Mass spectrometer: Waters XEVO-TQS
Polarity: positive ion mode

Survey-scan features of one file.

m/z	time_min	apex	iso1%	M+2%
217.192	2.99	2.1e6	-	-
178.129	2.99	2.1e6	-	-
87.831	3.01	3.1e6	-	-
117.611	3.01	3.0e6	-	-
132.981	3.01	2.9e6	-	-
100.064	3.01	2.4e6	-	-
162.824	3.01	2.3e6	-	-
144.701	3.01	2.2e6	-	-
124.976	3.01	1.7e6	-	-
56.129	3.02	3.1e6	-	-
219.177	3.02	3.1e6	-	-
99.999	3.02	2.5e6	-	-
140.602	3.02	2.4e6	-	-
130.163	3.02	2.4e6	-	-
130.035	3.02	2.0e6	-	-
183.509	3.04	3.4e6	-	-
122.350	3.04	3.2e6	-	-
279.370	3.04	2.9e6	-	-
149.376	3.04	2.1e6	-	-
116.330	3.04	2.0e6	-	-
121.070	3.04	2.0e6	-	-
84.629	3.04	1.9e6	-	-
145.021	3.06	2.5e6	-	-
88.344	3.06	1.9e6	-	-
279.242	3.07	3.6e6	-	-
112.744	3.07	2.5e6	-	-
121.582	3.07	2.4e6	-	-
134.902	3.07	2.3e6	-	-
182.804	3.09	4.3e6	-	-
132.021	3.09	2.9e6	-	-
132.277	3.09	2.8e6	-	-
200.415	3.09	2.7e6	-	-
256.958	3.09	2.6e6	-	-
74.894	3.09	2.4e6	-	-
217.000	3.09	2.1e6	-	-
156.996	3.09	2.0e6	-	-
128.370	3.11	3.3e6	-	-
143.740	3.11	3.0e6	-	-
87.703	3.11	2.8e6	-	-
144.893	3.11	2.5e6	-	-
131.829	3.11	2.5e6	-	-
183.060	3.11	2.5e6	-	-
130.612	3.11	2.5e6	-	-
118.828	3.11	2.4e6	-	-
160.006	3.11	2.2e6	-	-
141.435	3.11	2.1e6	-	-
124.912	3.11	1.8e6	-	-
118.380	3.12	3.3e6	-	-
145.085	3.12	2.9e6	-	-
74.830	3.12	2.6e6	-	-
132.405	3.12	2.5e6	-	-
199.390	3.12	2.4e6	-	-
163.144	3.12	2.1e6	-	-
126.129	3.12	2.0e6	-	-
149.055	3.14	4.3e6	-	-
87.895	3.14	3.4e6	-	-
142.587	3.14	3.2e6	-	-
131.252	3.14	3.0e6	-	-
155.716	3.14	2.4e6	-	-
155.908	3.14	2.3e6	-	-
74.958	3.14	2.2e6	-	-
155.972	3.14	1.9e6	-	-
162.120	3.14	1.9e6	-	-
256.894	3.16	3.3e6	-	-
85.077	3.16	3.2e6	-	-
56.001	3.16	3.1e6	-	-
131.700	3.16	2.7e6	-	-
132.149	3.16	2.6e6	-	-
113.128	3.17	2.7e6	-	-
97.118	3.17	2.6e6	-	-
132.213	3.17	2.5e6	-	-
162.760	3.17	2.3e6	-	-
162.056	3.17	2.1e6	-	-
165.898	3.17	2.0e6	-	-
133.237	3.19	2.6e6	-	-
88.279	3.19	2.1e6	-	-
58.499	3.21	3.4e6	-	-
133.109	3.21	2.8e6	-	-
87.767	3.21	2.6e6	-	-
84.693	3.21	2.0e6	-	-
156.228	3.21	1.8e6	-	-
115.946	3.23	4.3e6	-	-
144.124	3.23	3.9e6	-	-
130.035	3.23	3.1e6	-	-
140.666	3.23	3.0e6	-	-
279.434	3.23	2.3e6	-	-
131.636	3.23	2.2e6	-	-
183.188	3.23	2.0e6	-	-
96.861	3.23	1.9e6	-	-
140.858	3.24	4.0e6	-	-
106.148	3.24	3.3e6	-	-
155.844	3.24	2.8e6	-	-
140.538	3.24	2.8e6	-	-
156.804	3.24	2.6e6	-	-
257.022	3.24	2.4e6	-	-
138.809	3.24	2.4e6	-	-
200.415	3.24	2.4e6	-	-
130.804	3.24	2.2e6	-	-
184.469	3.24	2.1e6	-	-
74.766	3.24	1.8e6	-	-
116.074	3.26	4.1e6	-	-
130.996	3.26	3.5e6	-	-
144.957	3.26	3.4e6	-	-
161.543	3.26	3.4e6	-	-
115.690	3.26	3.1e6	-	-
161.671	3.26	3.0e6	-	-
132.341	3.26	2.8e6	-	-
144.573	3.26	2.8e6	-	-
219.305	3.26	2.8e6	-	-
142.459	3.26	2.5e6	-	-
99.871	3.26	2.5e6	-	-
161.799	3.26	2.1e6	-	-
87.959	3.28	3.7e6	-	-
141.243	3.28	2.7e6	-	-
167.051	3.28	2.6e6	-	-
177.489	3.28	2.5e6	-	-
133.173	3.28	2.3e6	-	-
217.192	3.28	1.9e6	-	-
113.064	3.29	3.0e6	-	-
98.270	3.29	2.9e6	-	-
55.809	3.29	2.9e6	-	-
132.917	3.29	2.7e6	-	-
75.086	3.29	2.4e6	-	-
106.084	3.29	2.4e6	-	-
157.189	3.29	1.9e6	-	-
148.671	3.31	4.4e6	-	-
218.857	3.31	3.2e6	-	-
112.936	3.31	3.2e6	-	-
143.612	3.31	3.1e6	-	-
166.923	3.31	3.0e6	-	-
182.932	3.31	3.0e6	-	-
199.454	3.31	2.8e6	-	-
140.602	3.31	2.5e6	-	-
143.484	3.31	2.3e6	-	-
182.676	3.31	2.2e6	-	-
165.706	3.31	2.2e6	-	-
123.503	3.31	1.9e6	-	-
160.006	3.31	1.8e6	-	-
88.023	3.33	4.0e6	-	-
131.188	3.33	2.9e6	-	-
156.740	3.33	2.6e6	-	-
112.872	3.33	2.6e6	-	-
97.566	3.33	2.2e6	-	-
138.745	3.33	2.2e6	-	-
161.992	3.33	1.9e6	-	-
160.134	3.34	2.7e6	-	-
171.213	3.34	2.4e6	-	-
87.703	3.34	2.2e6	-	-
149.120	3.36	3.8e6	-	-
130.227	3.36	3.7e6	-	-
131.829	3.36	3.6e6	-	-
131.124	3.36	3.0e6	-	-
87.639	3.36	3.0e6	-	-
132.213	3.36	2.6e6	-	-
88.151	3.36	2.6e6	-	-
131.636	3.36	2.4e6	-	-
60.484	3.36	2.2e6	-	-
129.843	3.38	2.5e6	-	-
183.188	3.38	2.1e6	-	-
184.981	3.38	2.1e6	-	-
121.070	3.38	2.0e6	-	-
130.932	3.39	3.2e6	-	-
278.666	3.39	3.1e6	-	-
156.164	3.39	2.8e6	-	-
100.064	3.39	2.8e6	-	-
74.830	3.39	2.7e6	-	-
56.065	3.39	2.6e6	-	-
278.602	3.39	2.4e6	-	-
159.622	3.39	2.4e6	-	-
106.084	3.41	3.2e6	-	-
161.863	3.41	2.8e6	-	-
131.700	3.41	2.7e6	-	-
113.192	3.41	2.7e6	-	-
112.744	3.41	2.5e6	-	-
100.192	3.41	2.3e6	-	-
174.927	3.41	2.3e6	-	-
144.765	3.41	2.2e6	-	-
159.942	3.41	2.1e6	-	-
144.252	3.43	3.0e6	-	-
143.420	3.43	2.7e6	-	-
130.163	3.43	2.5e6	-	-
115.626	3.43	2.2e6	-	-
144.701	3.43	2.1e6	-	-
119.276	3.43	2.0e6	-	-
120.749	3.43	2.0e6	-	-
112.808	3.44	2.7e6	-	-
160.198	3.44	2.4e6	-	-
133.237	3.44	2.1e6	-	-
144.829	3.46	2.9e6	-	-
165.898	3.46	2.4e6	-	-
155.972	3.46	2.3e6	-	-
182.740	3.46	1.9e6	-	-
156.100	3.48	3.4e6	-	-
161.735	3.48	2.7e6	-	-
145.277	3.48	2.2e6	-	-
256.702	3.48	2.1e6	-	-
124.912	3.48	1.9e6	-	-
143.804	3.49	3.4e6	-	-
182.996	3.49	3.4e6	-	-
219.241	3.49	2.9e6	-	-
159.430	3.49	2.9e6	-	-
177.873	3.49	2.7e6	-	-
121.582	3.49	2.4e6	-	-
133.622	3.49	1.9e6	-	-
155.780	3.49	1.8e6	-	-
219.305	3.49	1.7e6	-	-
131.764	3.51	3.3e6	-	-
104.226	3.51	3.2e6	-	-
219.113	3.51	2.8e6	-	-
97.053	3.51	2.7e6	-	-
88.279	3.51	2.7e6	-	-
113.000	3.51	2.4e6	-	-
256.766	3.51	2.1e6	-	-
156.676	3.51	2.1e6	-	-
145.213	3.51	2.1e6	-	-
129.139	3.51	2.0e6	-	-
134.070	3.51	1.8e6	-	-
85.269	3.53	3.1e6	-	-
256.894	3.53	2.9e6	-	-
159.814	3.53	2.8e6	-	-
131.893	3.53	2.5e6	-	-
144.893	3.53	2.4e6	-	-
198.750	3.53	2.2e6	-	-
116.266	3.54	3.2e6	-	-
142.523	3.54	2.8e6	-	-
130.676	3.54	2.6e6	-	-
132.789	3.54	2.5e6	-	-
100.128	3.54	2.4e6	-	-
216.936	3.54	2.3e6	-	-
140.538	3.54	2.2e6	-	-
144.957	3.54	2.2e6	-	-
120.813	3.54	1.9e6	-	-
130.740	3.56	2.9e6	-	-
179.090	3.56	2.3e6	-	-
178.834	3.56	2.2e6	-	-
256.958	3.56	2.1e6	-	-
60.740	3.58	3.7e6	-	-
127.858	3.58	3.5e6	-	-
127.730	3.58	3.0e6	-	-
142.459	3.58	2.9e6	-	-
55.937	3.58	2.8e6	-	-
55.745	3.58	2.3e6	-	-
182.676	3.58	2.1e6	-	-
119.212	3.58	1.9e6	-	-
161.799	3.58	1.9e6	-	-
165.770	3.58	1.8e6	-	-
55.809	3.59	4.3e6	-	-
149.312	3.59	3.1e6	-	-
131.252	3.59	3.0e6	-	-
129.971	3.59	2.3e6	-	-
155.844	3.61	3.0e6	-	-
150.464	3.61	2.7e6	-	-
116.202	3.61	2.7e6	-	-
116.394	3.61	2.2e6	-	-
110.567	3.61	2.1e6	-	-
171.149	3.61	2.0e6	-	-
138.873	3.63	2.3e6	-	-
199.454	3.63	2.3e6	-	-
163.016	3.63	1.8e6	-	-
60.996	3.64	3.6e6	-	-
60.612	3.64	3.0e6	-	-
97.118	3.64	2.5e6	-	-
106.276	3.64	2.3e6	-	-
278.602	3.64	2.2e6	-	-
130.804	3.66	2.8e6	-	-
84.693	3.66	2.6e6	-	-
143.868	3.68	3.6e6	-	-
155.972	3.68	3.3e6	-	-
131.060	3.68	3.0e6	-	-
131.829	3.68	2.9e6	-	-
165.642	3.68	2.8e6	-	-
183.252	3.68	2.8e6	-	-
133.045	3.68	2.7e6	-	-
219.049	3.68	2.7e6	-	-
166.026	3.68	2.5e6	-	-
199.390	3.68	2.3e6	-	-
140.666	3.68	2.3e6	-	-
105.827	3.68	2.1e6	-	-
130.868	3.69	4.3e6	-	-
142.395	3.69	3.8e6	-	-
176.592	3.69	3.5e6	-	-
141.243	3.69	3.2e6	-	-
279.370	3.69	3.0e6	-	-
112.744	3.69	3.0e6	-	-
113.064	3.69	2.9e6	-	-
122.350	3.69	2.6e6	-	-
156.676	3.69	2.4e6	-	-
159.878	3.69	2.2e6	-	-
160.519	3.71	4.7e6	-	-
127.986	3.71	4.3e6	-	-
218.921	3.71	3.3e6	-	-
129.843	3.71	3.1e6	-	-
97.630	3.71	3.0e6	-	-
88.151	3.71	2.9e6	-	-
256.574	3.71	2.3e6	-	-
133.173	3.71	2.1e6	-	-
218.729	3.71	2.0e6	-	-
84.757	3.73	3.2e6	-	-
219.241	3.73	3.1e6	-	-
143.804	3.73	3.1e6	-	-
131.957	3.73	2.9e6	-	-
98.334	3.73	2.4e6	-	-
128.947	3.73	2.4e6	-	-
149.376	3.73	1.9e6	-	-
149.248	3.74	3.7e6	-	-
115.562	3.74	3.3e6	-	-
200.927	3.74	2.7e6	-	-
162.184	3.74	2.6e6	-	-
161.927	3.74	2.5e6	-	-
183.188	3.74	2.4e6	-	-
55.616	3.74	2.4e6	-	-
279.434	3.74	2.3e6	-	-
159.814	3.76	3.3e6	-	-
180.435	3.76	2.5e6	-	-
174.863	3.76	2.5e6	-	-
165.514	3.76	2.3e6	-	-
175.184	3.76	1.8e6	-	-
97.246	3.78	3.1e6	-	-
132.213	3.78	2.8e6	-	-
166.538	3.78	1.8e6	-	-
182.804	3.79	2.9e6	-	-
145.085	3.79	2.4e6	-	-
101.024	3.79	2.1e6	-	-
165.770	3.79	2.1e6	-	-
116.138	3.81	3.2e6	-	-
161.992	3.81	3.0e6	-	-
257.022	3.81	2.5e6	-	-
100.256	3.81	2.5e6	-	-
145.341	3.81	2.5e6	-	-
96.861	3.81	2.4e6	-	-
121.646	3.83	3.1e6	-	-
143.740	3.83	2.6e6	-	-
138.809	3.83	2.1e6	-	-
120.941	3.83	2.0e6	-	-
106.276	3.83	2.0e6	-	-
138.681	3.83	1.9e6	-	-
60.932	3.84	4.7e6	-	-
130.932	3.84	3.7e6	-	-
56.193	3.84	3.6e6	-	-
143.356	3.84	3.3e6	-	-
55.681	3.84	3.0e6	-	-
145.213	3.84	2.8e6	-	-
105.956	3.86	3.1e6	-	-
99.999	3.86	2.5e6	-	-
171.149	3.86	2.4e6	-	-
121.582	3.86	2.2e6	-	-
130.356	3.86	2.0e6	-	-
121.710	3.88	3.6e6	-	-
219.113	3.88	3.1e6	-	-
88.087	3.88	3.0e6	-	-
127.602	3.88	2.7e6	-	-
144.701	3.88	2.6e6	-	-
130.099	3.88	2.6e6	-	-
113.192	3.88	2.6e6	-	-
217.064	3.88	2.5e6	-	-
156.868	3.88	2.3e6	-	-
155.716	3.88	2.3e6	-	-
144.124	3.89	3.2e6	-	-
84.885	3.89	2.6e6	-	-
131.700	3.89	2.4e6	-	-
97.566	3.89	2.3e6	-	-
102.049	3.89	2.0e6	-	-
148.607	3.91	3.7e6	-	-
200.415	3.91	3.3e6	-	-
131.893	3.91	2.6e6	-	-
145.149	3.91	2.4e6	-	-
167.051	3.91	2.4e6	-	-
170.957	3.91	2.2e6	-	-
171.213	3.91	2.2e6	-	-
103.970	3.91	2.1e6	-	-
105.763	3.91	2.0e6	-	-
87.767	3.93	4.0e6	-	-
60.868	3.93	3.7e6	-	-
150.464	3.93	3.6e6	-	-
55.937	3.93	3.4e6	-	-
199.454	3.93	3.2e6	-	-
218.985	3.93	2.8e6	-	-
84.693	3.93	2.8e6	-	-
115.050	3.93	2.7e6	-	-
161.479	3.93	2.6e6	-	-
129.907	3.93	2.5e6	-	-
159.430	3.93	2.4e6	-	-
132.341	3.93	2.2e6	-	-
130.227	3.93	2.2e6	-	-
217.192	3.93	2.0e6	-	-
112.936	3.94	3.6e6	-	-
61.253	3.94	3.2e6	-	-
143.548	3.94	2.7e6	-	-
130.676	3.94	2.3e6	-	-
161.799	3.94	2.1e6	-	-
165.898	3.96	2.8e6	-	-
129.715	3.96	2.6e6	-	-
156.228	3.96	2.2e6	-	-
201.055	3.96	2.0e6	-	-
121.198	3.98	2.7e6	-	-
131.764	3.98	2.0e6	-	-
167.179	3.98	2.0e6	-	-
88.023	3.99	3.5e6	-	-
113.256	3.99	3.3e6	-	-
116.138	3.99	3.0e6	-	-
